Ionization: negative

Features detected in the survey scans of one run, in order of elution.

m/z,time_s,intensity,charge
161.858,578,1.8e1,-
134.872,578,1.3e1,-
134.898,578,1.2e1,-
138.866,578,8.1e0,-
173.870,578,7.8e0,-
141.866,579,1.6e1,-
145.934,579,1.3e1,-
216.843,579,4.1e0,-
184.860,580,8.1e0,-
157.866,580,7.5e0,-
144.928,580,4.1e0,-
168.834,581,4.5e1,-
218.863,581,8.1e0,-
115.922,581,3.2e1,-
145.928,581,1.4e1,-
187.861,581,7.1e0,-
155.873,581,7.1e0,-
174.878,581,5.8e0,-
205.852,581,4.1e0,-
141.871,582,1.4e1,-
114.933,582,7.6e0,-
159.866,582,1.4e1,-
160.842,583,5.5e1,-
168.837,583,3.9e1,-
103.916,583,1.3e1,-
368.976,583,3.1e1,-
100.927,583,1.8e1,-
117.923,584,1.5e1,-
200.846,584,5.1e0,-
195.810,585,5.5e1,-
164.836,585,2.1e1,-
117.931,585,2.0e1,-
112.987,585,5.1e0,-
115.917,585,3.2e1,-
137.010,586,3.4e1,-
129.867,586,7.1e0,-
198.819,587,4.1e0,-
102.945,587,2.0e1,-
485.281,587,6.1e0,-
297.730,587,5.0e0,-
